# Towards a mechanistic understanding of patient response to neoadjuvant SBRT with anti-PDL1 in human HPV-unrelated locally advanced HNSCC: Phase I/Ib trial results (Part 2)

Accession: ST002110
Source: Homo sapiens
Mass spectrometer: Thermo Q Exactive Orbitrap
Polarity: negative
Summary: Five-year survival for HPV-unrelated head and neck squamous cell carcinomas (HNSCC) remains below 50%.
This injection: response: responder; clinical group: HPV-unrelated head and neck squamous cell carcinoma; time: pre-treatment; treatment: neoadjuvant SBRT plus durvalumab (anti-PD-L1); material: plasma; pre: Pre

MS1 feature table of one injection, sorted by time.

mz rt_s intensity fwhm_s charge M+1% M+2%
180.040 98 6.7e3 7 - - -
172.976 98 6.4e3 5 - - -
173.117 98 5.7e3 3 - - -
108.027 98 5.5e3 6 - - -
83.012 98 5.0e3 4 - - -
167.020 98 4.9e3 7 - - -
90.018 98 4.0e4 35 - - -
167.045 98 6.6e3 3 - - -
212.932 98 6.1e3 10 - - -
148.964 98 5.9e3 6 - - -
203.947 98 5.8e3 3 - - -
129.018 99 8.0e3 2 - - -
128.003 99 7.8e3 11 - - -
280.920 99 7.0e3 4 - - -
131.035 99 1.1e4 5 - - -
213.149 99 6.4e3 4 - - -
169.122 99 5.7e3 3 - - -
218.949 99 9.4e3 9 - - -
280.989 99 7.5e3 5 - - -
206.897 99 7.0e3 5 - - -
203.022 99 6.8e3 10 - - -
220.995 99 6.8e3 6 - - -
204.919 99 6.3e3 4 - - -
215.009 100 2.3e4 33 - - -
213.185 100 7.3e3 17 - - -
91.029 101 1.9e5 5 - - -
100.003 101 7.1e4 46 - - -
110.023 101 3.5e4 60 - - -
282.936 101 1.7e4 7 - - -
117.029 101 1.6e4 29 - - -
180.972 101 1.6e4 7 - - -
199.170 101 1.2e4 55 - - -
108.044 101 8.9e3 30 - - -
194.923 101 8.4e3 14 - - -
142.019 101 7.4e3 8 - - -
140.070 101 7.4e3 20 - - -
184.915 101 7.1e3 5 - - -
119.945 101 6.5e3 8 - - -
314.927 101 6.2e3 7 - - -
115.919 101 7.8e4 41 - - -
183.925 101 6.6e4 42 - - -
102.955 101 6.2e4 8 - - -
116.034 101 5.1e4 37 - - -
166.923 101 4.4e4 16 - - -
102.018 101 4.3e4 41 - - -
149.936 101 3.3e4 46 - - -
244.931 101 3.1e4 42 - - -
193.926 101 2.9e4 23 - - -
163.951 101 2.8e4 42 - - -
220.887 101 2.4e4 43 - - -
104.952 101 2.0e4 11 - - -
207.926 101 2.0e4 23 - - -
246.886 101 1.5e4 23 - - -
190.928 101 1.4e4 42 - - -
157.011 101 1.4e4 7 - - -
146.937 101 1.2e4 40 - - -
156.040 101 1.1e4 7 - - -
138.018 101 1.0e4 31 - - -
161.947 101 9.5e3 39 - - -
142.995 101 9.0e3 11 - - -
296.952 101 8.7e3 7 - - -
194.988 101 8.7e3 5 - - -
112.050 101 8.0e3 5 - - -
284.990 101 7.9e3 9 - - -
171.001 101 7.8e3 4 - - -
171.955 101 7.7e3 18 - - -
190.967 101 7.4e3 20 - - -
204.991 101 7.3e3 17 - - -
261.914 101 6.0e3 6 - - -
105.029 101 5.7e3 11 - - -
318.929 102 2.9e4 21 - - -
310.931 102 1.7e4 7 - - -
158.126 102 1.4e4 23 - - -
204.966 102 1.2e4 14 - - -
222.884 102 9.8e3 36 - - -
176.951 102 9.3e3 3 - - -
347.003 102 9.2e3 31 - - -
248.960 102 7.5e3 5 - - -
222.955 102 7.5e3 5 - - -
216.966 102 6.7e3 9 - - -
142.924 102 5.6e3 3 - - -
268.868 102 7.0e3 5 - - -
164.926 103 1.3e5 40 - - -
242.943 103 8.5e4 8 - - -
175.958 103 5.0e4 41 - - -
256.959 103 4.8e4 9 - - -
178.948 103 3.7e4 29 - - -
304.914 103 3.4e4 15 - - -
176.959 103 2.0e4 23 - - -
190.975 103 1.4e4 23 - - -
232.972 103 9.7e3 12 - - -
440.860 103 4.8e4 2 - - -
568.771 103 4.1e4 3 - - -
130.086 103 2.6e4 1 - - -
134.046 103 2.4e4 2 - - -
263.104 104 2.0e5 2 - - -
95.024 104 1.5e5 51 - - -
131.070 104 6.4e4 2 - - -
137.034 104 5.1e4 55 - - -
229.107 104 2.0e5 2 - - -
